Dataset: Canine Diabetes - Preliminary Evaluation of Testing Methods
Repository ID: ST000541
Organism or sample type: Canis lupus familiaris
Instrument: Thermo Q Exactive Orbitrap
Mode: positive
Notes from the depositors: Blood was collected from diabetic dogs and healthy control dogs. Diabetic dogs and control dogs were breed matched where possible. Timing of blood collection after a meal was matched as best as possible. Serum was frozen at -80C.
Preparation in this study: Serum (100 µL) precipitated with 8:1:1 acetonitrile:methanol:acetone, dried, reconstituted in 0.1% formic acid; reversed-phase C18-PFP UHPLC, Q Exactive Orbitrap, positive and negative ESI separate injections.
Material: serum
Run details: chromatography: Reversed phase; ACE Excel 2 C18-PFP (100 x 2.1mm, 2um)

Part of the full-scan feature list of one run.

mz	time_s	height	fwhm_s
161.082	3	8.5e5	1
149.082	3	8.4e5	1
153.089	3	2.1e5	1
127.072	4	6.6e5	1
129.040	4	3.9e5	1
126.077	4	2.6e5	1
127.061	4	2.3e5	1
140.057	4	1.6e5	1
247.166	4	1.1e6	1
834.599	4	1.1e6	1
760.583	4	6.0e5	1
105.042	4	5.7e5	1
407.754	4	5.1e5	1
758.568	4	4.9e5	1
122.071	4	4.5e5	1
808.583	4	3.2e5	1
369.350	4	3.1e5	1
97.076	4	3.0e5	1
407.250	4	2.9e5	1
121.051	4	2.8e5	1
87.092	4	2.7e5	1
87.055	4	2.6e5	1
159.982	4	2.5e5	1
209.945	4	1.9e5	1
121.063	4	1.7e5	1
139.988	4	1.2e6	1
282.910	4	9.6e5	1
226.011	4	7.4e5	1
165.090	4	7.0e5	1
444.763	4	6.6e5	1
130.533	4	6.6e5	1
103.086	4	6.4e5	1
100.014	4	6.3e5	1
242.283	4	4.9e5	1
86.096	4	4.5e5	6
120.015	4	4.4e5	1
254.915	4	4.4e5	1
78.999	4	4.2e5	1
166.097	4	3.7e5	1
445.768	4	3.5e5	1
406.746	4	3.4e5	1
420.263	4	3.3e5	1
108.518	4	3.1e5	1
165.113	4	2.9e5	1
432.265	4	2.8e5	1
133.033	4	2.7e5	1
125.082	4	2.7e5	1
784.584	4	2.7e5	1
115.086	4	2.5e5	1
171.149	4	2.5e5	1
140.082	4	2.5e5	1
70.991	4	2.3e5	1
125.071	4	2.3e5	1
241.883	4	2.2e5	1
131.081	4	2.0e5	1
133.530	4	1.7e5	1
143.081	4	1.7e5	1
165.983	4	1.7e5	2
100.011	4	8.7e5	1
140.996	4	7.0e5	1
101.509	4	6.3e5	1
132.035	4	5.9e5	1
163.991	4	5.8e5	1
91.008	4	5.8e5	1
77.500	4	5.5e5	1
113.518	4	5.1e5	1
91.006	4	5.0e5	1
92.503	4	4.3e5	1
205.017	4	4.2e5	1
118.028	4	3.8e5	1
122.964	4	3.2e5	1
228.007	4	3.0e5	1
185.982	4	2.6e5	1
145.954	4	2.5e5	1
142.991	4	2.4e5	1
119.517	4	2.0e5	1
122.096	4	2.0e5	1
128.107	4	1.9e5	2
96.961	4	1.7e5	2
223.014	4	1.5e5	1
143.039	4	1.3e6	4
119.025	4	1.1e6	1
139.963	4	1.1e6	1
200.995	4	1.0e6	1
162.998	4	1.0e6	3
105.520	4	8.1e5	1
300.920	4	6.5e5	1
168.987	4	6.4e5	1
152.994	4	6.4e5	1
174.999	4	6.2e5	1
137.987	4	6.0e5	2
87.004	4	6.0e5	1
107.517	4	5.9e5	1
153.993	4	5.1e5	1
138.495	4	5.1e5	1
271.916	4	4.5e5	1
197.000	4	4.1e5	2
77.001	4	4.0e5	1
234.956	4	4.0e5	1
286.892	4	3.8e5	1
119.523	4	3.8e5	1
163.491	4	3.6e5	1
147.976	4	3.4e5	1
196.016	4	3.4e5	1
131.974	4	3.1e5	1
201.990	4	3.1e5	1
312.942	4	3.0e5	1
100.076	4	2.5e5	1
223.988	4	2.5e5	15
302.918	4	2.3e5	1
72.937	4	2.1e5	1
96.514	4	2.0e5	1
108.015	4	2.0e5	1
95.044	4	2.0e5	1
78.500	4	1.8e5	1
116.107	4	1.7e5	1
117.529	4	1.6e5	1
130.521	4	9.4e5	1
195.993	4	5.4e5	2
116.524	4	4.9e5	1
149.988	4	3.5e5	1
167.998	4	3.3e5	1
130.966	5	1.3e6	2
199.987	5	1.1e6	3
119.013	5	3.2e5	1
169.997	5	2.2e5	2
126.972	5	2.1e5	2
104.107	6	6.5e5	22
172.977	7	1.9e5	11
185.023	9	5.9e5	13
176.972	9	3.8e5	30
85.065	10	3.4e5	20
99.080	10	3.2e5	17
94.005	10	5.5e5	18
113.096	10	3.5e5	21
87.044	11	9.0e5	18
96.002	11	1.9e5	17
163.045	11	1.7e5	15
143.106	11	7.2e5	24
111.080	11	4.7e5	24
125.096	11	4.3e5	28
139.112	11	2.5e5	29
86.060	11	2.1e5	33
141.091	11	3.6e5	31
109.101	11	2.3e5	25
127.112	12	3.1e5	25
203.033	12	1.9e5	23
88.076	12	4.7e5	33
186.956	12	2.7e5	33
114.055	13	4.0e5	32
171.138	13	2.2e5	31
157.086	13	2.0e5	31
108.536	13	5.7e5	22
157.122	13	3.7e5	30
155.106	13	1.7e5	31
119.081	14	1.1e6	23
200.995	14	6.5e5	28
128.070	14	2.3e5	32
83.049	15	1.2e6	4
113.060	15	8.0e5	29
125.023	15	6.9e5	4
123.044	15	6.0e5	4
117.055	15	5.6e5	32
125.060	15	5.3e5	10
127.075	15	4.8e5	31
109.028	15	4.1e5	2
103.039	15	3.3e5	30
113.023	15	3.2e5	23
137.060	15	3.1e5	4
88.039	15	2.7e5	26
118.023	15	2.4e5	3
71.049	15	2.0e5	8
110.060	15	1.9e5	4
124.076	15	1.8e5	1
121.065	15	1.6e5	6
139.039	15	1.6e5	4
131.070	16	1.6e5	32
163.060	16	2.5e5	24
145.049	16	5.4e5	3
129.055	16	4.7e5	26
115.039	16	4.6e5	18
185.041	16	3.8e5	3
100.039	16	2.5e5	33
102.055	17	3.2e5	31
99.044	17	9.9e5	15
139.075	17	2.4e5	31
143.070	20	2.3e5	31
177.979	20	3.3e5	26
120.077	21	1.7e5	27
161.969	26	1.8e5	29
139.982	32	6.4e5	29
135.945	34	1.9e5	25
136.953	34	6.6e5	18
118.942	34	8.6e5	21
157.974	34	2.8e5	26
116.966	34	2.0e5	21
139.963	34	4.4e5	27
103.050	35	1.8e5	33
97.008	35	3.4e5	5
148.018	35	9.6e5	5
